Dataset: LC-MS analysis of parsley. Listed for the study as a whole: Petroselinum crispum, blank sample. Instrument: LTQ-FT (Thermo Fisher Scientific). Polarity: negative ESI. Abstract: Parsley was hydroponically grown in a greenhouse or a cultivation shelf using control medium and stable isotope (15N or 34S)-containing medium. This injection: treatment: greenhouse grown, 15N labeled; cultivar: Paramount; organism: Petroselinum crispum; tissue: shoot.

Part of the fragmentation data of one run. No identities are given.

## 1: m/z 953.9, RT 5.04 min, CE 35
447.4 5
647.6 6
699.7 69
803.6 4
806.1 8
807.9 3
817.0 3
821.2 13
835.7 8
849.5 4
864.4 18
881.6 5
896.7 5
907.9 9
909.6 12
930.7 6
937.9 100
954.1 6

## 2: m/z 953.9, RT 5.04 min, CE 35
763.5 40
791.2 75
806.6 79
808.3 59
820.6 54
864.7 44
865.4 21
870.4 85
877.1 27
880.2 29
908.6 100
909.3 23
910.5 23
927.1 27
937.5 27
938.9 63

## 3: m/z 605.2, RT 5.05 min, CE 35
269.1 100
311.2 3
443.2 7
473.2 29
531.6 3
545.2 22
558.9 3
563.1 44
567.0 3
583.9 3

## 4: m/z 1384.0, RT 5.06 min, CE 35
1238.1 50
1239.1 30
1294.1 36
1338.8 29
1339.6 100

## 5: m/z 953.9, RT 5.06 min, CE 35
806.8 11
807.7 16
810.6 20
828.7 13
833.6 10
862.4 12
865.6 44
866.6 31
869.2 14
881.4 100
882.5 28
896.6 21
899.7 15
910.6 54

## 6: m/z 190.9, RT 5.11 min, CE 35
146.8 100

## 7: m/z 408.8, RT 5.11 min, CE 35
334.8 5
363.0 4
364.7 100
390.9 2

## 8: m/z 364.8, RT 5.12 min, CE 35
263.0 6
272.0 2
282.3 3
318.9 11
320.9 15
334.8 100
346.7 2
352.7 34

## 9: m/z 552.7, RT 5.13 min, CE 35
307.9 4
335.7 3
364.8 4
376.8 3
408.8 28
420.9 5
422.3 3
427.8 6
445.7 6
464.6 8
480.7 100
498.0 14
498.7 4
508.6 10
510.6 20
511.7 3
531.2 5
536.7 13

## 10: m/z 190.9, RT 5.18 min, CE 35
85.0 5
92.9 2
127.1 5
146.9 100
173.1 7

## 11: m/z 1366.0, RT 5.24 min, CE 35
1106.2 2
1205.9 100
1275.1 5
1345.9 10

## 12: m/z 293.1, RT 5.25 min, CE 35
100.9 14
130.4 15
131.0 51
148.9 30
161.1 90
173.1 44
176.1 15
203.0 42
205.1 14
219.0 25
233.3 31
235.9 38
247.0 15
249.0 100
263.0 24
265.1 17
275.0 86
293.1 44

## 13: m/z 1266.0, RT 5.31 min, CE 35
885.9 4
1105.9 100
1175.1 2
1191.7 3
1196.2 3

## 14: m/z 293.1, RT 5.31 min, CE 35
101.0 53
113.0 47
130.9 78
161.2 85
173.1 21
185.0 35
203.1 23
233.1 15
234.9 13
236.0 57
247.1 62
248.6 83
249.4 100
262.8 46
265.0 18
275.0 98
278.2 14
293.1 59

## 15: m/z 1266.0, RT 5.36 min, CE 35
730.0 5
906.0 7
1005.7 17
1106.0 100
1219.1 3

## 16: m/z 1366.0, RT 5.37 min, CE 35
823.9 13
979.9 9
1205.8 100
1365.8 45

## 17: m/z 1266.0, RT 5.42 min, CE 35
1005.9 26
1105.7 100
1106.4 3
1175.4 3

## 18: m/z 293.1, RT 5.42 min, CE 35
85.0 13
101.0 39
111.2 14
130.9 46
143.1 16
160.5 56
161.1 100
175.1 12
203.2 20
205.1 36
221.0 29
233.1 41
235.9 18
249.1 49
251.6 16
265.3 19
275.0 63
293.0 59

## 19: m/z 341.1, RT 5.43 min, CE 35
113.0 11
149.0 7
161.1 16
164.0 9
177.0 8
179.1 100
190.9 11
200.9 5
266.6 5
269.1 8
281.6 14
294.8 67
295.5 40
296.8 85
297.9 21
311.3 14
323.1 30
327.1 8

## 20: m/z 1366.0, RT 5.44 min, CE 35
1006.0 3
1089.7 3
1106.1 4
1205.8 100
1229.2 20
1291.6 6

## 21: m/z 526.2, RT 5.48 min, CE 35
377.9 68
380.1 12
430.0 7
437.0 12
478.4 7
479.8 100
481.1 9
481.9 7
482.8 12
507.9 29

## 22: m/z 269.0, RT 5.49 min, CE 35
149.1 13
150.7 31
170.1 6
181.2 6
183.2 20
197.1 10
201.1 5
202.3 11
224.0 30
225.1 100
226.1 80
227.0 11
228.2 10
242.2 4
242.9 4
250.9 15
252.0 23
269.1 31

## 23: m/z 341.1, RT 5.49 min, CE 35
113.0 15
119.0 17
155.1 7
161.1 9
164.0 13
179.1 100
191.0 8
199.2 6
208.2 5
280.9 11
281.5 3
294.9 93
296.2 26
296.9 49
297.8 10
313.1 7
323.0 45
341.2 3

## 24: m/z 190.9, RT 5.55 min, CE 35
84.9 6
92.8 2
111.0 2
127.0 6
147.0 100
163.0 2
173.0 9

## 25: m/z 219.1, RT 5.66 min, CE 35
108.7 5
145.0 5
161.1 5
173.1 100
174.9 52
185.1 4
191.1 8
198.9 4
201.2 4
204.3 2
215.2 2

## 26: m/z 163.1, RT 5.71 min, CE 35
56.9 4
59.0 22
70.9 7
72.9 3
85.0 61
89.0 30
91.0 16
97.1 3
101.0 66
109.0 2
113.1 28
118.9 39
127.1 2
130.9 100
142.9 8
145.0 8

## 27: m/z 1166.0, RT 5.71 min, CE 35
806.0 9
906.3 7
979.4 7
1006.0 100
1142.5 9
1165.7 10

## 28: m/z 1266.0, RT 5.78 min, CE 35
1005.9 8
1105.9 100
1189.6 5

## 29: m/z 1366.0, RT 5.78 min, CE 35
1106.0 54
1205.8 100

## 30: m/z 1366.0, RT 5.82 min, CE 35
1005.6 3
1106.0 27
1206.0 100
1275.2 4

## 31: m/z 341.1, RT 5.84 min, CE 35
160.7 5
179.1 76
205.0 5
252.7 7
253.8 5
280.0 9
281.2 10
283.7 6
284.7 5
294.9 100
296.7 62
297.5 21
312.9 15
323.0 45
324.3 13
326.2 9
331.7 22
341.1 8

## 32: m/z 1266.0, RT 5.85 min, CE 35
1005.9 15
1105.8 100
1242.4 4

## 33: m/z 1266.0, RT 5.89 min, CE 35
1006.1 5
1105.9 100
1197.5 4
1222.1 2
1247.4 5

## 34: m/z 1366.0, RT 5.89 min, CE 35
1105.6 21
1205.5 100
1206.2 97
1289.0 19
1319.2 8
1322.9 10

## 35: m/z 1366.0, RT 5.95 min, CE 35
1106.1 10
1205.9 100
1280.6 46
1291.0 40

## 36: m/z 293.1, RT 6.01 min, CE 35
101.0 18
129.6 15
131.1 14
155.1 38
160.9 35
175.1 20
191.1 42
193.5 21
202.9 17
205.2 27
221.1 21
233.0 18
236.3 50
246.8 27
248.9 100
262.9 76
275.0 73
293.1 72

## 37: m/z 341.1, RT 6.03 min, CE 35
119.1 15
142.9 20
161.3 6
164.2 7
179.1 80
221.1 8
251.0 14
266.9 13
280.5 12
282.0 9
283.6 15
295.0 95
295.9 17
297.1 100
298.1 30
313.2 14
323.0 56
325.8 6

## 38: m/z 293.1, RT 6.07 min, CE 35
88.7 13
113.1 22
131.0 60
161.0 68
173.2 11
175.2 21
205.0 32
210.1 15
219.2 27
222.1 21
236.2 24
247.1 17
249.1 100
250.2 29
262.6 28
265.2 25
275.2 87
293.3 14

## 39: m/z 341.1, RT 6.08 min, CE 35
113.0 12
134.9 5
135.8 8
143.0 25
160.9 18
179.1 77
181.0 13
251.0 10
268.9 9
279.1 15
281.1 6
295.0 83
296.8 100
297.9 19
314.0 5
322.8 12
323.4 11
327.9 4

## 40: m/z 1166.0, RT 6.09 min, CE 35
499.4 6
704.3 4
1005.8 100
1093.5 2
1122.0 3

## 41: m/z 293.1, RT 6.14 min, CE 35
101.0 20
130.8 58
157.8 18
161.1 100
172.8 15
174.9 28
203.1 27
221.4 79
233.0 18
236.3 31
238.9 16
246.1 17
246.9 66
249.0 71
262.9 35
275.0 79
278.2 27
293.0 74

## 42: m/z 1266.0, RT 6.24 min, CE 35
1005.8 17
1106.0 100
1180.7 4
1197.2 4
1242.9 3

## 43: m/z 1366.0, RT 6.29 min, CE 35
1105.9 17
1205.9 100
1286.9 4

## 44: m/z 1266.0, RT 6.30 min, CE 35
812.6 3
906.2 11
1005.9 10
1106.0 100
1244.1 9

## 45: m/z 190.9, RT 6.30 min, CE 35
84.9 6
127.0 9
146.9 100
170.9 4
172.9 9

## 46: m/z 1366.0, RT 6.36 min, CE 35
1106.1 29
1205.7 100
1343.1 24

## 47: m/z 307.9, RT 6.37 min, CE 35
145.2 5
162.9 15
164.1 3
187.0 3
216.1 4
217.8 8
235.9 3
246.1 2
261.2 4
262.0 7
263.9 100
289.1 3
289.8 5

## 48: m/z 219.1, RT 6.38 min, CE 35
124.9 11
129.0 4
133.2 4
149.2 6
172.9 75
175.0 100
191.1 22
201.2 52

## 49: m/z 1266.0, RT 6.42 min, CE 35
1005.9 45
1086.3 4
1105.9 100
1210.6 6

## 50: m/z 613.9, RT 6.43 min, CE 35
523.7 53
524.8 13
525.7 56
540.6 35
541.9 69
546.1 48
567.9 58
569.7 100
586.6 53
594.4 34
595.7 49

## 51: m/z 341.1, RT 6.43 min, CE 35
111.2 11
118.9 5
143.0 15
161.1 8
164.3 4
179.1 100
197.4 13
213.0 5
220.8 8
256.6 5
279.3 7
294.9 56
296.9 93
297.8 14
314.6 6
322.8 37
323.7 17
341.4 7

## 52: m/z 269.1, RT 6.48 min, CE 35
117.1 3
149.1 21
151.1 16
159.0 5
161.1 2
181.2 10
182.2 2
183.1 7
197.1 17
201.1 11
202.0 5
223.1 57
225.1 100
226.3 11
227.3 8
250.9 11
269.1 61

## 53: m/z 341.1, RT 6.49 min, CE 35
100.8 11
119.1 11
142.6 27
143.2 13
160.9 9
178.9 100
211.0 11
234.1 13
235.3 11
249.0 10
255.2 10
256.8 9
281.0 6
295.0 93
296.7 61
298.1 23
322.9 21
331.4 7

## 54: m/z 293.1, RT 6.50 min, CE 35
100.9 19
112.9 17
131.2 18
143.0 23
155.2 13
161.0 100
203.2 39
219.1 14
233.1 22
236.2 35
247.0 34
247.6 12
249.0 87
250.2 18
251.1 38
262.5 30
275.1 72
293.1 76

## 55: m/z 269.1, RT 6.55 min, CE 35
149.0 18
150.9 8
159.1 6
165.1 3
175.1 2
182.9 7
185.1 4
196.1 5
197.1 5
201.2 22
207.3 2
223.1 50
225.0 100
226.1 11
227.1 21
241.1 2
250.9 13
269.1 51

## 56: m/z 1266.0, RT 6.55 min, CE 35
1005.9 9
1105.8 100
1106.5 10
1167.4 4
1247.2 6

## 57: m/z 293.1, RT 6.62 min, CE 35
101.0 18
130.8 87
137.0 14
142.9 22
145.1 12
160.9 100
162.9 12
175.1 17
203.1 32
221.2 32
231.1 20
236.1 15
247.1 96
249.1 73
257.1 16
265.1 25
275.2 89
293.0 88

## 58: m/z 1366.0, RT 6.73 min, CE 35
1105.9 38
1206.0 100
1281.1 5
1365.7 18

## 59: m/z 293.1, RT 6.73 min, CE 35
130.9 54
149.1 16
161.1 70
163.0 16
173.2 25
175.1 24
203.0 30
221.2 17
233.1 44
236.1 19
247.0 14
248.5 100
249.4 19
263.1 20
266.1 11
274.9 55
289.1 12
293.2 77

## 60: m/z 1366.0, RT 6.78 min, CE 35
1105.9 18
1205.7 100
1219.4 6
1273.5 10
1319.2 18
1336.5 5
1350.7 19

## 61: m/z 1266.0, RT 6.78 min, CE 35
1005.8 25
1105.8 100

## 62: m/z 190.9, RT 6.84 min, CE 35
85.0 3
127.1 2
146.9 100
173.0 4

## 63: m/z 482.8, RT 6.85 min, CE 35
174.9 3
263.0 4
293.0 7
333.1 4
335.9 9
336.9 100
338.4 4
392.9 15
408.8 2
436.9 21
438.6 4
454.8 4
456.4 2
465.0 19

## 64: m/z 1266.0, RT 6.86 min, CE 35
906.4 2
1005.9 13
1105.9 100
1237.7 10

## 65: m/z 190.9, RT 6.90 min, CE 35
146.9 100
173.0 2

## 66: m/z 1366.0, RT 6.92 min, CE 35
1005.9 6
1106.0 10
1205.8 62
1340.5 100

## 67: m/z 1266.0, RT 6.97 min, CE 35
569.9 2
1005.9 21
1106.0 100
1194.3 7

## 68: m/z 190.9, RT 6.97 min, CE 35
84.9 8
92.9 3
127.1 8
146.9 100
171.0 3
172.9 8

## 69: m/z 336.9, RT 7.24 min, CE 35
146.9 15
190.8 100
206.9 2
262.8 3
290.9 4
292.8 63
295.1 7
308.7 4
318.4 3
319.2 3

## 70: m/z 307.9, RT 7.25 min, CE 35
145.2 3
145.9 3
163.0 4
207.9 3
263.3 9
263.9 100
290.1 3

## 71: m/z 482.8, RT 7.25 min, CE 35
174.9 5
190.9 3
263.1 4
336.8 100
339.0 2
393.0 6
437.0 18
438.7 8
452.4 2
465.1 10

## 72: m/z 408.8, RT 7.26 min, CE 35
279.0 3
320.9 4
334.8 13
340.9 4
364.7 100
380.8 3
390.8 5

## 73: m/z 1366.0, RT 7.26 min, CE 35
1105.8 8
1205.6 100
1206.2 33

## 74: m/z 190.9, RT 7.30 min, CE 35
85.0 2
126.9 3
146.9 100
173.1 4
